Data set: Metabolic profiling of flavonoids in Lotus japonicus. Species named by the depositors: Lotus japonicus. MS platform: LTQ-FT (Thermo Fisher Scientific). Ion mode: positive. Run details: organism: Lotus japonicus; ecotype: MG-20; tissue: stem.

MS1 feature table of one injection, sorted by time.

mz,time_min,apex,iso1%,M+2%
1123.6299,53.54,4.1e4,-,-
484.9755,53.54,3.0e4,-,-
818.9574,53.57,2.8e4,-,-
479.9865,53.57,2.0e4,-,-
304.6403,53.58,2.3e4,-,-
405.4579,53.58,2.0e4,-,-
308.0003,53.59,2.1e4,-,-
540.6122,53.65,4.0e4,-,-
812.9716,53.65,2.1e4,-,-
818.9104,53.66,3.2e4,-,-
562.2477,53.69,3.0e4,-,-
405.2068,53.70,2.4e4,-,-
841.8748,53.70,2.0e4,-,-
550.8400,53.70,1.5e4,-,-
816.9583,53.73,7.6e4,-,-
1134.6520,53.76,1.4e4,-,-
308.0004,53.80,1.9e4,-,-
1166.6219,53.84,5.9e4,-,-
483.9868,53.84,2.6e4,-,-
405.2074,53.85,2.5e4,-,-
405.4575,53.87,2.0e4,-,-
309.9975,53.87,1.7e4,-,-
378.0346,53.90,7.2e4,-,-
1123.6332,53.91,5.2e4,-,-
818.9663,53.91,4.6e4,-,-
405.4586,53.92,2.0e4,-,-
1132.6522,53.94,1.9e4,-,-
1101.6544,53.95,4.5e4,-,-
550.8480,53.95,3.9e4,-,-
551.8535,53.95,2.8e4,-,-
483.9829,53.96,1.7e4,-,-
304.6406,53.97,2.1e4,-,-
308.0004,53.97,1.9e4,-,-
1361.2583,53.98,2.5e4,56,-
311.9941,54.01,2.8e4,-,-
816.9676,54.02,5.3e4,-,-
304.6398,54.06,1.9e4,-,-
812.9656,54.07,8.8e4,-,-
815.9702,54.07,4.3e4,-,-
479.9864,54.09,3.6e4,-,-
1102.6577,54.12,3.3e4,-,-
309.9975,54.12,1.8e4,-,-
405.2075,54.14,3.0e4,-,-
405.4581,54.14,2.4e4,-,-
1134.6517,54.14,1.7e4,-,-
376.0378,54.14,1.4e4,-,-
540.6119,54.16,1.7e4,-,-
550.8470,54.19,3.3e4,-,-
304.6405,54.22,2.2e4,-,-
309.9974,54.23,1.7e4,-,-
1123.6358,54.26,7.8e4,-,-
815.9653,54.26,5.3e4,-,-
816.9609,54.32,5.4e4,10,-
479.9883,54.32,2.5e4,-,-
815.9671,54.32,2.1e4,-,-
304.6401,54.34,1.9e4,45,-
405.4583,54.37,2.0e4,-,-
1166.6160,54.38,4.0e4,-,-
1163.6137,54.42,5.9e4,-,-
1132.6498,54.42,1.5e4,-,-
405.2069,54.47,2.3e4,-,-
1125.6825,54.48,3.8e4,-,-
405.4580,54.49,2.1e4,-,-
304.6404,54.49,2.1e4,32,-
308.0004,54.49,1.9e4,-,-
378.0347,54.49,1.4e4,-,-
550.8468,54.50,2.7e4,-,-
309.9972,54.50,1.7e4,-,-
816.9616,54.51,1.8e4,-,-
814.9710,54.57,4.1e4,-,-
561.2506,54.57,2.5e4,-,-
607.2654,54.60,1.5e4,-,-
812.9666,54.62,7.3e4,-,-
550.8474,54.63,4.0e4,-,-
1102.6560,54.63,3.2e4,-,-
1104.7006,54.63,2.6e4,-,-
1134.6491,54.63,1.6e4,-,-
1120.7245,54.64,1.4e4,-,-
1134.1551,54.65,4.3e4,-,-
405.4580,54.66,1.8e4,-,-
818.9113,54.67,1.9e4,-,-
405.2071,54.67,2.4e4,-,-
540.9497,54.68,8.3e4,-,-
818.9127,54.71,8.2e4,-,-
1123.6307,54.71,8.1e4,-,-
1360.7535,54.74,1.4e4,-,-
378.0354,54.76,8.5e4,-,-
819.9843,54.76,4.0e4,-,-
405.4582,54.77,1.9e4,-,-
812.9601,54.78,5.5e4,-,-
550.8473,54.83,3.6e4,-,-
405.2069,54.83,2.8e4,-,-
405.4577,54.83,2.2e4,-,-
610.2716,54.84,6.9e4,-,-
812.9610,54.85,6.9e4,-,-
308.0004,54.88,1.8e4,-,-
818.9602,54.88,3.3e4,-,-
481.9859,54.88,2.8e4,-,-
405.2071,54.89,2.4e4,-,-
611.2872,54.90,4.4e4,-,-
484.9814,54.90,4.3e4,-,-
1164.5691,54.90,3.0e4,-,-
1102.6589,54.92,3.4e4,-,-
405.4582,54.92,2.0e4,-,-
380.0345,54.93,3.5e4,-,-
550.8481,54.94,4.2e4,-,-
551.8535,54.94,3.2e4,-,-
609.2685,54.94,2.6e4,-,-
1135.1525,54.94,1.6e4,-,-
583.8076,54.94,1.5e4,-,-
1132.6519,54.94,1.3e4,-,-
483.9832,54.95,2.2e4,-,-
817.9601,54.95,2.2e4,-,-
584.3037,54.96,3.0e4,-,-
842.3730,54.96,2.8e4,-,-
304.6403,54.99,2.0e4,-,-
378.0348,54.99,1.5e4,-,-
812.9667,54.99,5.2e4,-,-
309.9974,55.02,1.8e4,-,-
308.0002,55.03,1.9e4,-,-
814.9659,55.04,2.5e4,-,-
540.9490,55.07,3.2e4,-,-
304.6403,55.11,2.2e4,36,-
540.6118,55.11,2.2e4,-,-
405.4574,55.11,2.1e4,-,-
582.8100,55.13,1.7e4,-,-
309.9974,55.13,1.7e4,-,-
550.8471,55.17,3.7e4,-,-
812.9893,55.18,6.5e4,-,-
309.9973,55.19,1.8e4,-,-
405.4581,55.20,1.9e4,-,-
816.9607,55.20,1.5e4,-,-
609.2679,55.22,2.8e4,-,-
309.9976,55.23,7.3e4,-,-
376.0378,55.24,1.7e4,-,-
578.3102,55.24,1.4e4,-,-
1123.6302,55.24,2.7e4,-,-
484.9790,55.24,1.8e4,-,-
818.9598,55.28,4.3e4,-,-
405.2074,55.28,2.8e4,-,-
405.4582,55.28,2.5e4,-,-
1120.7260,55.31,1.5e4,-,-
814.9661,55.35,1.4e4,-,-
309.9948,55.37,8.4e4,-,-
235.1797,55.37,6.9e4,-,-
610.2713,55.37,5.5e4,-,-
304.6403,55.39,2.0e4,-,-
405.4573,55.41,1.8e4,-,-
481.9910,55.42,7.0e4,-,-
815.9750,55.42,5.2e4,-,-
842.3706,55.42,2.8e4,-,-
1135.1550,55.42,2.0e4,-,-
550.8480,55.47,4.6e4,-,-
1102.6571,55.47,4.0e4,-,-
1134.6518,55.47,2.3e4,-,-
1360.7557,55.47,1.5e4,-,-
924.9110,55.49,1.6e4,-,-
1125.6815,55.49,2.7e4,-,-
814.9638,55.54,4.9e4,-,-
562.3445,55.54,2.5e4,-,-
551.8534,55.55,3.4e4,-,-
405.2075,55.55,2.9e4,-,-
304.6405,55.55,2.5e4,31,-
376.0378,55.55,1.6e4,-,-
816.9623,55.56,5.0e4,-,-
405.4586,55.60,2.0e4,-,-
583.3058,55.60,1.4e4,-,-
484.9799,55.65,1.8e4,-,-
812.9717,55.70,6.3e4,-,-
309.9974,55.72,1.8e4,-,-
378.0348,55.72,1.7e4,-,-
1123.6332,55.75,7.5e4,-,-
311.9956,55.75,5.9e4,-,-
583.8084,55.75,1.4e4,-,-
816.9673,55.78,6.5e4,-,-
309.9976,55.79,6.2e4,-,-
405.4576,55.80,2.2e4,-,-
540.6118,55.84,3.9e4,-,-
405.4581,55.86,2.3e4,-,-
814.9666,55.87,1.9e4,-,-
550.8475,55.88,6.1e4,-,-
1134.1523,55.88,3.1e4,-,-
304.6405,55.88,2.0e4,-,-
482.9831,55.89,7.4e4,-,-
815.9708,55.89,1.6e4,-,-
484.9766,55.90,2.7e4,-,-
405.2076,55.91,2.8e4,-,-
550.8471,55.92,4.0e4,-,-
540.9421,55.95,6.0e4,-,-
380.0336,55.98,2.0e4,-,-
551.8536,55.99,3.4e4,-,-
1132.6507,55.99,2.0e4,147,-
1360.7560,55.99,1.4e4,207,-
309.9981,56.00,6.9e4,-,-
610.2693,56.01,8.0e4,-,-
818.9088,56.01,2.6e4,-,-
405.4582,56.03,2.0e4,-,-
1102.6577,56.08,3.3e4,-,-
583.3058,56.08,1.5e4,-,-
309.9988,56.09,5.5e4,-,-
1129.1568,56.11,1.6e4,-,-
304.6404,56.13,2.2e4,39,-
610.2683,56.14,4.9e4,-,-
405.4577,56.14,2.2e4,-,-
1361.2564,56.16,1.9e4,-,-
376.0377,56.18,4.5e4,-,-
812.9231,56.18,3.3e4,-,-
405.4581,56.21,2.2e4,-,-
551.3317,56.23,5.6e4,-,-
818.9598,56.23,2.4e4,-,-
924.9118,56.25,1.3e4,-,-
307.9986,56.26,2.6e4,-,-
561.2494,56.28,1.4e4,-,-
812.9653,56.29,2.8e4,-,-
479.9867,56.31,2.4e4,-,-
551.8539,56.31,2.0e4,-,-
308.0005,56.32,7.0e4,-,-
1162.6141,56.34,3.4e4,-,-
816.9652,56.36,3.7e4,-,-
304.6402,56.36,2.0e4,-,-
842.3745,56.36,1.8e4,-,-
814.9660,56.37,6.5e4,-,-
405.2074,56.38,2.9e4,-,-
405.4580,56.38,2.2e4,-,-
408.4926,56.38,1.3e4,-,-
610.2717,56.40,5.2e4,-,-
1360.7553,56.42,1.4e4,115,-
481.9882,56.43,2.8e4,-,-
561.2507,56.43,1.7e4,-,-
1163.6139,56.44,7.6e4,71,65
1101.6536,56.44,7.4e4,68,-
550.8481,56.44,6.0e4,-,-
1132.6493,56.44,3.1e4,103,-
1120.7271,56.44,2.2e4,-,-
309.9974,56.44,1.7e4,-,-
1134.6498,56.44,1.5e4,-,-
540.6120,56.46,1.5e4,-,-
482.9822,56.46,7.4e4,-,-
814.9672,56.50,4.3e4,-,-
812.9666,56.50,3.0e4,-,-
405.2071,56.52,2.6e4,-,-
552.3544,56.52,1.8e4,-,-
818.9547,56.53,2.4e4,-,-
309.9975,56.53,2.1e4,-,-
308.0005,56.55,2.0e4,-,-
1166.6202,56.56,2.3e4,-,-
1167.5961,56.56,1.5e4,-,-
1123.6323,56.57,3.6e4,-,-
405.4584,56.60,1.8e4,-,-
378.0350,56.60,1.5e4,-,-
1104.7043,56.61,3.3e4,-,-
304.6405,56.61,2.3e4,-,-
1125.6840,56.61,1.8e4,-,-
552.3542,56.61,1.7e4,-,-
307.9984,56.64,8.8e4,-,-
816.9607,56.65,3.5e4,-,-
814.9650,56.65,3.4e4,-,-
483.9838,56.65,1.5e4,-,-
304.6400,56.66,2.0e4,-,-
550.8482,56.67,4.8e4,51,-
1102.6588,56.67,4.2e4,-,-
405.4576,56.67,1.8e4,-,-
309.9976,56.67,1.8e4,-,-
1134.6520,56.67,1.7e4,-,-
1132.6515,56.67,1.5e4,-,-
817.9877,56.69,4.5e4,-,-
550.8411,56.69,2.2e4,-,-
578.3108,56.70,2.6e4,-,-
1139.6462,56.72,3.0e4,-,-
309.9981,56.82,2.3e4,-,-
405.4579,56.82,1.9e4,-,-
812.9138,56.82,4.7e4,-,-
481.9870,56.84,3.9e4,-,-
1101.6547,56.86,3.1e4,-,-
816.9602,56.89,8.4e4,-,-
309.9975,56.91,2.1e4,-,-
551.3325,56.92,4.5e4,-,-
376.0378,56.95,8.3e4,-,-
812.4206,56.95,2.5e4,-,-
